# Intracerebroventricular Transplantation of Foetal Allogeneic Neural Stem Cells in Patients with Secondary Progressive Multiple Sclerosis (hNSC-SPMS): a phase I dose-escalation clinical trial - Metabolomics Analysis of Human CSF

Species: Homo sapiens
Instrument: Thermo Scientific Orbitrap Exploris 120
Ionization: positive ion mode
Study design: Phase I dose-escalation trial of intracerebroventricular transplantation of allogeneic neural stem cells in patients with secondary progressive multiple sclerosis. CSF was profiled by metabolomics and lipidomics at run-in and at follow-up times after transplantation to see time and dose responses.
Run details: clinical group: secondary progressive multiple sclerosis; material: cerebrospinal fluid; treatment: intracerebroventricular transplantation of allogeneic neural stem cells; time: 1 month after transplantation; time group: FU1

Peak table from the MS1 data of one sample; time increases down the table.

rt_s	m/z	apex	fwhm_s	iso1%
141	717.1328	9.8e4	2	50
141	671.1273	6.7e4	2	53
141	972.1646	4.7e4	3	96
142	209.1536	3.7e5	1	-
142	99.0555	1.6e5	3	-
142	387.2718	1.4e5	1	23
142	83.0605	1.3e5	1	-
142	579.1056	8.7e4	2	49
142	653.1246	4.8e4	3	-
142	113.0711	3.1e5	2	-
142	343.2455	2.9e5	1	-
142	124.0871	2.4e5	2	-
142	243.1356	1.4e5	1	-
142	393.2612	7.6e4	5	-
142	716.1936	6.2e4	3	63
142	338.2902	4.7e4	1	-
142	597.1168	4.2e4	1	-
142	289.1540	7.0e5	1	13
142	299.2193	4.5e5	1	-
142	249.1850	4.3e5	1	16
142	330.1805	1.2e5	1	-
142	211.1094	1.1e5	1	-
142	610.1845	1.0e5	5	55
142	709.0915	8.3e4	3	58
142	556.8602	4.4e4	8	-
143	472.9021	1.1e5	14	-
143	103.9555	6.6e4	6	-
143	235.1693	3.5e5	1	-
143	241.1774	2.9e5	1	-
143	145.9855	1.4e5	6	-
143	255.1930	7.4e4	1	-
143	407.1833	5.2e4	2	-
143	343.2245	4.8e4	1	-
143	124.0871	3.6e5	1	-
143	487.0921	3.5e5	2	34
143	355.2844	2.2e5	1	-
143	83.0605	1.1e5	1	-
143	381.2612	9.0e4	1	17
143	447.0995	8.1e4	1	-
143	939.5965	5.3e4	2	78
143	349.2348	4.0e4	2	-
143	632.1538	8.3e4	1	-
143	917.1530	7.7e4	8	83
143	339.2895	7.4e4	1	-
143	859.1287	4.4e4	3	59
144	637.1091	4.6e5	2	47
144	357.3000	3.3e5	1	22
144	375.3106	6.7e4	1	-
144	601.2554	5.8e4	2	-
144	533.2677	4.8e4	2	-
144	669.2426	4.6e4	1	-
144	647.3925	3.9e4	3	48
144	111.5218	3.9e4	2	-
144	465.2801	3.0e5	1	21
144	335.2194	6.1e4	3	-
144	365.1360	5.9e5	1	23
144	294.9390	5.5e5	9	6
144	298.0820	5.1e5	1	8
144	498.9015	5.1e5	6	-
144	417.3452	5.0e5	1	22
144	443.0312	4.6e5	2	20
144	355.0700	4.5e5	1	-
144	149.0449	4.3e5	2	-
144	135.0030	4.2e5	1	-
144	415.0871	4.1e5	1	13
144	270.9778	3.0e5	1	-
144	566.8889	2.9e5	6	12
144	433.0757	2.9e5	1	24
144	741.1959	2.5e5	1	-
144	742.1965	2.0e5	1	71
144	634.8765	1.8e5	4	14
144	702.8639	1.7e5	5	13
144	547.0697	1.6e5	1	28
144	427.0678	1.6e5	1	-
144	465.0133	1.6e5	2	29
144	281.0509	1.5e5	2	-
144	469.0526	1.3e5	1	-
144	396.0702	1.1e5	1	-
144	356.0690	9.8e4	1	-
144	357.0668	9.4e4	1	-
144	80.9479	8.1e4	1	-
144	683.0440	7.8e4	1	-
144	431.9175	7.8e4	4	41
144	488.8726	7.2e4	13	-
144	393.1056	6.2e4	1	-
144	406.9526	5.9e4	4	-
144	132.9873	5.8e4	2	-
144	810.5991	5.5e4	2	71
144	431.1335	5.2e4	1	-
144	600.9884	5.2e4	1	-
144	136.0482	5.1e4	1	-
144	375.0949	5.1e4	1	-
144	474.9402	5.0e4	10	-
144	906.8262	4.7e4	4	-
144	107.9670	4.5e4	1	-
144	782.5678	4.3e4	2	67
144	150.0445	3.9e4	2	-
144	151.0417	3.9e4	1	-
144	167.0554	7.3e5	2	5
144	406.1386	5.3e5	1	23
144	190.0714	3.5e5	2	-
144	608.8773	1.5e5	8	-
144	838.8387	9.3e4	5	-
144	168.0550	8.8e4	1	-
144	445.2564	8.3e4	1	-
144	577.1059	7.2e4	1	-
144	434.1697	5.6e4	1	-
144	676.8644	5.2e4	1	-
144	835.6671	5.1e4	2	41
144	159.9691	5.1e4	2	-
144	319.2244	5.0e4	6	-
145	113.0711	5.9e5	1	14
145	124.0870	5.2e5	1	-
145	83.0605	5.0e5	1	-
145	463.2644	4.6e5	1	22
145	87.0918	2.7e5	1	-
145	111.0919	1.1e5	2	-
145	599.2396	1.1e5	1	26
145	209.1536	1.0e5	1	-
145	667.2268	7.7e4	2	-
145	101.1075	5.3e4	1	-
145	111.5221	4.5e4	2	-
145	150.1278	4.2e4	7	-
145	531.2520	3.9e4	1	-
145	383.2041	4.7e5	1	15
145	373.2949	4.7e5	1	22
145	407.1017	4.6e5	1	-
145	390.3216	3.3e5	2	22
145	101.0711	9.6e4	2	-
145	762.1806	7.3e4	1	49
145	361.2222	6.9e4	2	-
145	735.2144	5.7e4	1	-
145	125.0711	5.7e4	2	-
145	242.5325	4.6e4	2	-
145	555.0795	5.8e5	1	35
145	931.2036	4.5e5	3	80
145	239.0950	4.3e5	1	-
145	628.1951	2.5e5	2	44
145	509.0740	2.2e5	1	40
145	221.0844	2.1e5	1	-
145	367.2456	1.5e5	1	-
145	776.2323	9.8e4	3	-
145	577.0615	7.5e4	1	-
145	745.1549	6.4e4	2	59
145	835.1235	5.8e4	2	-
145	778.2314	5.8e4	2	-
146	357.3000	2.3e5	2	-
146	926.2461	1.4e5	2	84
146	924.2703	1.3e5	2	80
146	912.1975	1.0e5	2	-
146	593.1582	7.2e4	2	55
146	548.0585	6.3e4	3	-
146	915.1960	3.9e4	2	47
146	166.0975	3.9e4	2	-
146	558.1349	6.0e5	1	-
146	631.0777	4.2e5	1	42
146	567.0614	2.9e5	1	39
146	585.0723	2.7e5	1	47
146	560.1317	2.4e5	2	-
146	653.0598	2.0e5	1	38
146	339.0438	9.2e4	1	-
146	130.5334	9.2e4	3	-
146	610.1844	6.3e4	2	-
146	507.0665	5.7e4	4	-
146	789.0344	5.2e4	1	-
146	691.0457	4.2e4	1	-
146	632.1538	3.1e5	1	-
146	583.0929	2.5e5	2	37
146	597.1168	8.6e4	1	-
146	391.0912	8.2e4	1	-
146	584.1868	1.3e5	1	49
146	158.0964	9.0e4	4	-
146	170.0965	8.4e4	4	-
146	282.2792	7.6e4	3	-
146	322.2717	6.9e4	3	-
146	697.0754	6.1e4	1	-
146	769.1173	4.0e4	2	-
146	768.1187	4.0e4	1	-
147	547.0587	1.6e5	3	-
147	773.0735	1.0e5	1	56
147	795.2039	5.8e4	3	71
147	489.0557	3.9e4	2	-
147	279.1591	4.1e5	1	19
147	149.0233	1.1e5	1	-
147	549.0570	7.1e4	1	-
147	790.2488	4.8e4	3	-
147	838.8388	8.6e4	2	-
147	717.2299	6.6e4	2	-
148	401.2875	3.2e5	1	-
148	123.9645	1.1e5	4	-
148	80.0369	3.0e5	2	-
148	261.1309	1.3e5	1	-
148	357.2610	3.9e5	1	-
148	313.2349	3.8e5	2	-
148	599.2395	2.4e5	1	-
148	281.0516	2.3e5	3	-
148	370.0566	1.6e5	4	-
148	298.0817	4.7e5	3	-
148	688.1868	3.5e5	2	38
148	149.0449	2.3e5	2	-
148	678.1231	1.7e5	2	-
148	317.0899	1.5e5	2	-
148	264.0903	1.5e5	3	-
148	69.0447	1.0e5	2	-
149	315.0930	6.5e5	3	-
149	692.1462	4.7e5	3	-
149	359.0285	4.5e5	2	28
149	779.1542	2.5e5	3	50
149	449.1139	1.7e5	1	-
149	911.1320	1.5e5	3	-
149	316.0923	1.3e5	2	-
149	301.0586	1.3e5	2	-
149	382.0445	5.0e5	3	-
149	357.0670	4.8e5	2	-
149	693.1454	4.6e5	2	55
149	447.0997	3.1e5	3	-
149	373.0806	2.6e5	3	-
149	740.1067	2.3e5	3	64
149	249.0584	2.2e5	3	-
149	727.2110	2.0e5	2	-
149	73.0464	1.8e5	2	-
149	671.1534	1.6e5	2	-
149	341.0182	1.5e5	3	-
149	176.9173	1.4e5	3	-
149	300.0612	1.1e5	3	-
149	79.0291	1.5e5	2	-
149	88.1122	1.1e5	5	-
150	403.2328	7.4e5	2	-
150	225.0604	5.0e5	2	-
150	226.1591	4.9e5	1	-
150	521.1360	3.4e5	3	-
150	190.0714	9.5e4	2	-
150	725.1415	5.8e5	5	43
150	724.1439	5.8e5	6	-
150	356.0691	5.6e5	3	-
150	691.1389	5.1e5	3	-
150	389.1120	5.0e5	2	-
150	778.1541	5.0e5	4	-
150	322.0778	3.6e5	3	-
150	308.0257	3.4e5	4	-
150	739.1068	2.5e5	3	-
150	716.2288	2.1e5	5	-
150	912.1310	1.1e5	2	-
150	391.1089	9.4e4	2	-
150	174.1277	1.7e5	7	-
150	677.1235	1.6e5	1	-
150	797.1391	1.6e5	4	-
150	141.9586	8.2e4	5	-
151	283.2244	7.6e4	1	-
151	150.1277	5.8e4	4	-
151	121.9663	2.3e5	6	-
151	103.9555	1.7e5	4	-
151	158.0964	1.1e5	5	-
151	100.1123	6.7e4	4	-
151	841.1563	6.1e4	4	-
151	847.1118	6.0e4	2	-
151	706.1743	5.7e4	1	-
151	229.1409	4.8e4	4	-
151	131.5336	4.3e4	3	-
151	80.0495	6.1e5	5	-
151	711.1287	2.5e5	1	60
151	123.9645	1.6e5	5	-
151	170.0964	1.1e5	5	-
151	793.2467	8.5e4	4	-
151	113.9638	7.1e4	3	-
151	127.0867	4.7e4	3	-
152	355.2456	6.5e4	1	-
152	624.8474	6.4e4	4	-
152	930.2259	6.2e4	3	-
152	564.1077	5.0e4	2	-
152	243.9417	4.3e4	3	-
152	450.0787	4.0e4	1	-
152	433.0649	4.0e4	1	-
152	113.0711	6.6e5	1	-
152	124.0870	5.1e5	1	-
152	83.0605	4.8e5	1	-
152	87.0917	2.4e5	1	-
152	69.0447	1.3e5	4	-
152	101.0711	1.1e5	1	-
152	636.1483	6.2e4	3	-
152	784.1875	5.8e4	3	65
152	610.1841	5.6e4	2	-
152	329.1595	5.0e4	4	-
152	432.9181	4.3e4	3	-
152	101.1075	3.8e4	3	-
152	790.2486	2.8e5	4	-
152	145.9855	2.7e5	5	-
152	792.2463	1.5e5	4	-
152	561.1289	1.1e5	4	32
152	556.8600	9.2e4	4	-
152	218.9197	8.9e4	4	-
152	551.3558	8.8e4	1	-
152	499.9048	7.2e4	4	50
152	105.9537	6.2e4	4	-
152	767.1361	5.4e4	2	-
152	304.8943	5.0e4	3	-
152	141.1023	4.9e4	3	-
152	635.8802	4.5e4	2	-
153	795.2038	4.9e5	4	79
153	422.8820	4.6e4	4	-
153	621.0776	1.0e5	3	43
153	163.0978	6.5e4	2	-
153	313.2737	4.4e4	3	-
153	166.0975	3.9e4	3	-
153	561.1109	6.3e5	2	40
153	857.1861	3.4e5	2	83
153	303.2530	3.4e5	1	-
153	285.2425	3.0e5	1	-
153	463.3033	2.8e5	1	23
153	593.1581	1.3e5	2	48
153	507.3294	1.2e5	2	36
153	852.2305	1.1e5	2	78
153	651.1249	1.1e5	2	52
153	776.2325	8.8e4	4	70
153	929.2256	6.7e4	3	-
153	913.1981	5.6e4	2	75
153	556.1552	5.5e4	1	-
153	521.1183	4.7e4	2	-
153	399.2143	4.7e4	2	-
153	794.2440	4.4e4	2	-
153	926.2479	4.2e4	2	81
153	701.1382	4.1e4	2	-
153	503.1071	3.9e4	1	-
153	618.1017	4.1e5	1	46
153	623.0571	3.9e5	1	53
153	419.2770	3.3e5	2	26
153	691.0447	3.0e5	1	48
153	395.2769	2.7e5	2	23
153	628.1951	2.2e5	4	49
153	791.2493	2.2e5	4	-
153	932.2038	1.6e5	2	-
153	712.1290	1.5e5	2	-
153	635.1479	1.5e5	4	-
153	713.0265	1.4e5	1	-
153	781.0139	7.9e4	1	-
153	934.2035	7.0e4	2	56
153	912.1975	5.6e4	2	-
153	918.1533	5.4e4	2	79
153	849.0013	4.8e4	1	-
153	373.2948	4.7e4	2	-
153	555.2719	4.3e4	1	-
153	458.3477	4.2e4	2	-
153	555.1764	4.0e4	3	-
154	560.1318	1.5e5	5	-
154	493.0426	1.1e5	1	-
154	101.0711	1.1e5	1	-
154	783.1666	7.1e4	2	71
154	799.1996	5.6e4	3	-
154	617.1551	4.3e4	2	-
154	427.2205	4.2e4	3	-
154	375.2506	2.4e5	1	24
154	539.0482	1.9e5	1	-
154	431.0681	1.8e5	3	28
154	363.2506	1.7e5	1	-
154	449.0787	1.3e5	2	-
154	471.0606	1.2e5	3	-
154	638.1094	9.4e4	2	-
154	632.1537	8.3e4	1	-
154	612.2001	6.4e4	2	-
154	523.1826	5.7e4	2	-
154	354.8946	4.2e4	3	-
154	689.1610	3.9e4	2	-
154	110.5218	7.4e4	1	-
154	113.0711	6.9e5	1	-
154	713.1258	1.2e5	2	-
155	711.1286	3.2e5	2	-
155	645.0933	2.6e5	1	-
155	415.3033	2.5e5	1	-
155	443.2405	2.1e5	2	-
155	241.0742	7.0e5	2	-
155	322.0777	6.0e5	2	-
155	543.0718	5.4e5	1	41
155	168.0549	5.4e5	2	-
155	73.0465	3.9e5	2	-
155	177.0397	3.4e5	2	-
155	300.0611	3.1e5	2	-
155	150.0444	2.8e5	2	-
155	838.8388	2.5e5	8	-
155	270.9777	2.5e5	2	-
155	282.0508	2.0e5	2	-
155	356.0690	1.8e5	2	-
155	469.0833	1.7e5	2	-
155	357.0670	1.5e5	2	-
155	174.0400	1.5e5	2	-
155	283.0480	1.4e5	1	-
155	519.1386	1.2e5	2	-
155	225.0429	1.2e5	2	-
155	249.0584	1.2e5	2	-
155	207.0288	1.1e5	1	-
155	261.1309	1.1e5	9	-
155	242.0738	9.8e4	2	-
155	250.0558	9.3e4	2	-
155	147.0644	9.1e4	2	-
155	484.1507	5.4e5	2	-
155	702.8640	4.6e5	10	21
155	713.1078	3.9e5	2	60
155	770.8515	3.9e5	3	-
155	621.0885	2.3e5	2	-
155	517.0502	2.2e5	2	-
155	264.0902	2.1e5	2	-
